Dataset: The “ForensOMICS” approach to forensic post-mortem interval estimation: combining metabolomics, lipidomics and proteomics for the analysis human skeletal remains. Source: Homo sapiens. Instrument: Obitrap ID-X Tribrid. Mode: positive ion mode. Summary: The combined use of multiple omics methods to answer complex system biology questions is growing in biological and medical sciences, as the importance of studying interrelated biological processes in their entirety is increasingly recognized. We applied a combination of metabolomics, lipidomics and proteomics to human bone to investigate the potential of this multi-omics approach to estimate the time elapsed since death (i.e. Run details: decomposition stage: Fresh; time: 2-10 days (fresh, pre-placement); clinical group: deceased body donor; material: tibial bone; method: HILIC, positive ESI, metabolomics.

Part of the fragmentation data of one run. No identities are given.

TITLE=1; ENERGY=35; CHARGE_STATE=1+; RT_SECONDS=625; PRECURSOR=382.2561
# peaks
Mz=382.2559, intensity=100
Mz=261.7708, intensity=15
Mz=254.1603, intensity=26
Mz=208.2067, intensity=14
Mz=139.0137, intensity=17
Mz=129.1019, intensity=30
Mz=115.0749, intensity=19
Mz=70.0648, intensity=48

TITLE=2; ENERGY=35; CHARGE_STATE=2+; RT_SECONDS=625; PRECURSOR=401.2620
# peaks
Mz=781.9847, intensity=48
Mz=634.3120, intensity=49
Mz=610.0645, intensity=42
Mz=424.7621, intensity=43
Mz=252.6760, intensity=37
Mz=250.9017, intensity=41
Mz=241.9174, intensity=46
Mz=211.0104, intensity=35
Mz=199.5188, intensity=48
Mz=198.2898, intensity=47
Mz=190.7302, intensity=37
Mz=173.4622, intensity=100
Mz=168.5453, intensity=38
Mz=147.3791, intensity=59
Mz=147.3703, intensity=62
Mz=147.3606, intensity=81
Mz=147.3512, intensity=72
Mz=147.3320, intensity=38
Mz=133.0856, intensity=49
Mz=130.0934, intensity=33
Mz=118.6372, intensity=37
Mz=89.0592, intensity=36

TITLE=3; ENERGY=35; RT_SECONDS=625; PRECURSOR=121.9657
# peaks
Mz=93.0569, intensity=100
Mz=76.9399, intensity=73

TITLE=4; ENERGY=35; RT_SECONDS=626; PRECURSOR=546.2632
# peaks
Mz=546.2622, intensity=100
Mz=238.1368, intensity=13
Mz=145.8234, intensity=13
Mz=123.9387, intensity=14
Mz=111.9413, intensity=12

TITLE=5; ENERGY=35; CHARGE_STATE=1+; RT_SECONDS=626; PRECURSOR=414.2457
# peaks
Mz=400.4482, intensity=41
Mz=228.1447, intensity=41
Mz=182.0118, intensity=43
Mz=148.9351, intensity=38
Mz=129.1019, intensity=100
Mz=101.0726, intensity=40
Mz=100.0641, intensity=39
Mz=79.9813, intensity=34
Mz=70.0648, intensity=42

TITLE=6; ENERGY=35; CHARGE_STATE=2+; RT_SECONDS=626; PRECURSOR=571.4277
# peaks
Mz=724.4603, intensity=20
Mz=597.0126, intensity=21
Mz=453.9187, intensity=18
Mz=358.4022, intensity=18
Mz=291.4208, intensity=20
Mz=247.7169, intensity=21
Mz=238.6404, intensity=19
Mz=190.8557, intensity=18
Mz=180.9008, intensity=16
Mz=173.4620, intensity=100
Mz=170.4641, intensity=21
Mz=168.2949, intensity=17
Mz=167.8433, intensity=16
Mz=159.0505, intensity=16
Mz=144.5910, intensity=15
Mz=133.0853, intensity=30
Mz=107.1929, intensity=13

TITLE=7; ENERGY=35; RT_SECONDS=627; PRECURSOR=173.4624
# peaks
Mz=173.4588, intensity=100
Mz=171.4005, intensity=21
Mz=119.0225, intensity=25
Mz=107.2011, intensity=20
Mz=97.2006, intensity=22
Mz=88.1018, intensity=22
Mz=87.7037, intensity=19
Mz=69.1903, intensity=19
Mz=67.3253, intensity=20
Mz=62.5969, intensity=22
Mz=60.2323, intensity=23
Mz=59.3831, intensity=20
Mz=52.8514, intensity=21
Mz=52.6694, intensity=22

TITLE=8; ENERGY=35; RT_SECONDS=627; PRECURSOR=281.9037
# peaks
Mz=238.2070, intensity=46
Mz=174.8988, intensity=40
Mz=129.1407, intensity=54
Mz=90.9763, intensity=100

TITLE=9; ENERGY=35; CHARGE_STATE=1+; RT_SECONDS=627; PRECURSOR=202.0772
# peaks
Mz=202.0770, intensity=100
Mz=115.8954, intensity=3
Mz=115.8913, intensity=3
Mz=102.0908, intensity=4
Mz=69.9802, intensity=3

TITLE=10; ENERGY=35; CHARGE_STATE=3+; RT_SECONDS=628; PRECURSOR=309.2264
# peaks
Mz=720.7758, intensity=21
Mz=578.6517, intensity=19
Mz=564.9578, intensity=19
Mz=493.5936, intensity=20
Mz=446.4826, intensity=18
Mz=446.4181, intensity=18
Mz=331.8555, intensity=19
Mz=327.1195, intensity=18
Mz=318.1883, intensity=21
Mz=306.8340, intensity=18
Mz=294.9795, intensity=22
Mz=228.3835, intensity=16
Mz=212.8171, intensity=15
Mz=209.3118, intensity=17
Mz=173.4624, intensity=100
Mz=119.3891, intensity=12
Mz=117.3169, intensity=12
Mz=117.0909, intensity=17
Mz=114.9806, intensity=13
Mz=114.0552, intensity=13
Mz=113.3620, intensity=12
Mz=111.0208, intensity=15

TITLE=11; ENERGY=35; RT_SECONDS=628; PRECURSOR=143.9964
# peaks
Mz=127.6579, intensity=48
Mz=98.0959, intensity=100
Mz=85.2300, intensity=50
Mz=70.1849, intensity=58
Mz=68.2386, intensity=53
Mz=68.0523, intensity=49
Mz=63.6721, intensity=48
Mz=59.3511, intensity=62
Mz=55.6558, intensity=49
Mz=52.1271, intensity=51
Mz=50.4234, intensity=48

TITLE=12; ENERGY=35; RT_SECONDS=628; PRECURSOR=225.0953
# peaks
Mz=225.0959, intensity=100
Mz=173.4640, intensity=84
Mz=173.4569, intensity=50
Mz=147.3828, intensity=40
Mz=147.3732, intensity=51
Mz=147.3650, intensity=68
Mz=147.3546, intensity=94
Mz=147.3461, intensity=62
Mz=141.3013, intensity=35
Mz=125.2523, intensity=42
Mz=119.3531, intensity=38
Mz=108.9343, intensity=41
Mz=87.5427, intensity=37
Mz=85.1312, intensity=35
Mz=83.4763, intensity=37
Mz=75.5111, intensity=44
Mz=63.0635, intensity=40
Mz=53.4206, intensity=41

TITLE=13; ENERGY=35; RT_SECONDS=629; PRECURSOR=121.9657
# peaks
Mz=94.0648, intensity=100
Mz=93.0568, intensity=78
Mz=78.0838, intensity=52

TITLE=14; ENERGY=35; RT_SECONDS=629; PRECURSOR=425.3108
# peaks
Mz=364.7285, intensity=30
Mz=319.6889, intensity=27
Mz=220.9332, intensity=69
Mz=198.7938, intensity=27
Mz=99.9991, intensity=37
Mz=90.9762, intensity=100

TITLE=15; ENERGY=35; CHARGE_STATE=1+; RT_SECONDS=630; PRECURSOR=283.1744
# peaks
Mz=247.9267, intensity=49
Mz=137.1621, intensity=46
Mz=127.0864, intensity=86
Mz=125.0340, intensity=45
Mz=125.0005, intensity=55
Mz=119.8545, intensity=55
Mz=70.0648, intensity=100

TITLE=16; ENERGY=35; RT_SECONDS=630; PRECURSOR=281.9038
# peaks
Mz=259.9871, intensity=61
Mz=244.8296, intensity=62
Mz=216.9015, intensity=63
Mz=125.1166, intensity=56
Mz=90.9763, intensity=100
Mz=57.0879, intensity=66

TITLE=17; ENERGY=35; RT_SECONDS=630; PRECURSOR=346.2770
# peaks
Mz=329.0653, intensity=27
Mz=304.2291, intensity=91
Mz=294.3116, intensity=35
Mz=288.8603, intensity=32
Mz=212.9155, intensity=27
Mz=167.7903, intensity=34
Mz=136.9337, intensity=32
Mz=117.0725, intensity=67
Mz=93.0363, intensity=100
Mz=82.0748, intensity=32
Mz=80.9476, intensity=42
Mz=75.0257, intensity=76
Mz=67.0073, intensity=29

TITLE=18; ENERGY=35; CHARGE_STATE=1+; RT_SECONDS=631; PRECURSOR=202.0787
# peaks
Mz=202.0771, intensity=100
Mz=189.0184, intensity=3
Mz=102.0908, intensity=3

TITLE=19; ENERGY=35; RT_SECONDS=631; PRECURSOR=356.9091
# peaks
Mz=345.1104, intensity=22
Mz=288.9233, intensity=23
Mz=220.9338, intensity=68
Mz=90.9896, intensity=19
Mz=90.9762, intensity=100
Mz=85.8697, intensity=22
Mz=70.0647, intensity=63

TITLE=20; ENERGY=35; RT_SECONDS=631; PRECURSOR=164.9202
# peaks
Mz=149.0190, intensity=97
Mz=108.9940, intensity=90
Mz=83.9268, intensity=98
Mz=78.9422, intensity=99
Mz=78.0794, intensity=100

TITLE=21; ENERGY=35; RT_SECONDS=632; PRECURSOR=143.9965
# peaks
Mz=130.0404, intensity=100
Mz=124.1657, intensity=85
Mz=105.0324, intensity=84
Mz=87.9458, intensity=95
Mz=62.9024, intensity=79

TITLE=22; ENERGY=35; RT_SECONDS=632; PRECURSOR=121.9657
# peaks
Mz=94.0650, intensity=100
Mz=57.9883, intensity=94
Mz=50.9941, intensity=90

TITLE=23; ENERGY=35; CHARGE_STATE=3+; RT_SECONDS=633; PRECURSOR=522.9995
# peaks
Mz=1123.4547, intensity=33
Mz=886.3480, intensity=30
Mz=798.1651, intensity=33
Mz=780.5494, intensity=29
Mz=587.3185, intensity=29
Mz=484.0781, intensity=30
Mz=483.5862, intensity=27
Mz=429.3867, intensity=27
Mz=297.2679, intensity=27
Mz=254.4754, intensity=26
Mz=251.1350, intensity=23
Mz=245.6634, intensity=28
Mz=202.1940, intensity=23
Mz=177.2784, intensity=26
Mz=173.4646, intensity=100
Mz=163.0720, intensity=25
Mz=141.6230, intensity=21
Mz=135.6246, intensity=19

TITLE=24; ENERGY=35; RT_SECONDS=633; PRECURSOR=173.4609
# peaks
Mz=173.4605, intensity=100
Mz=152.5473, intensity=31
Mz=136.1459, intensity=36
Mz=113.7002, intensity=42
Mz=101.5721, intensity=41
Mz=98.8457, intensity=35
Mz=52.2581, intensity=31
Mz=51.8588, intensity=32

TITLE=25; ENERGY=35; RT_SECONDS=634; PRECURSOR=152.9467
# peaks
Mz=123.0635, intensity=97
Mz=84.0954, intensity=100
Mz=76.0313, intensity=100
Mz=71.9544, intensity=97

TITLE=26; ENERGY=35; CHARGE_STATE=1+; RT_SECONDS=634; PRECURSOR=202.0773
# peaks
Mz=202.0769, intensity=100
Mz=173.4657, intensity=7
Mz=173.4568, intensity=9
Mz=124.0305, intensity=3
Mz=98.6028, intensity=3
Mz=82.8340, intensity=3
Mz=66.9689, intensity=3
Mz=61.6672, intensity=3

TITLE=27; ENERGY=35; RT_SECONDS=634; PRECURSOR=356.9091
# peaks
Mz=296.2933, intensity=56
Mz=220.9337, intensity=100
Mz=207.9190, intensity=45
Mz=155.0547, intensity=36
Mz=138.9446, intensity=38
Mz=95.0026, intensity=38
Mz=90.9763, intensity=87
Mz=88.0713, intensity=36
Mz=87.0124, intensity=41
Mz=70.0648, intensity=73

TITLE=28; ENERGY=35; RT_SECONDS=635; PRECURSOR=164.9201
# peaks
Mz=157.3488, intensity=86
Mz=137.2535, intensity=89
Mz=128.3946, intensity=91
Mz=116.6585, intensity=78
Mz=95.7164, intensity=76
Mz=86.4582, intensity=81
Mz=76.8183, intensity=85
Mz=65.5286, intensity=81
Mz=59.3849, intensity=100
Mz=55.6438, intensity=85

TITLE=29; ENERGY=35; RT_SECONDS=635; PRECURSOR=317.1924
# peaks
Mz=317.1924, intensity=100
Mz=248.8994, intensity=72
Mz=220.9053, intensity=22
Mz=174.9000, intensity=29
Mz=172.1074, intensity=53
Mz=165.0529, intensity=27
Mz=121.9050, intensity=25
Mz=116.1079, intensity=29
Mz=113.0068, intensity=24
Mz=112.0859, intensity=25
Mz=90.9278, intensity=29
Mz=84.9593, intensity=29

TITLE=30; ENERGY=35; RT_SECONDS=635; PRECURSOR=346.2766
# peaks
Mz=304.2290, intensity=91
Mz=283.3057, intensity=30
Mz=276.8719, intensity=32
Mz=264.9710, intensity=31
Mz=117.0726, intensity=78
Mz=93.0361, intensity=100
Mz=75.0258, intensity=81
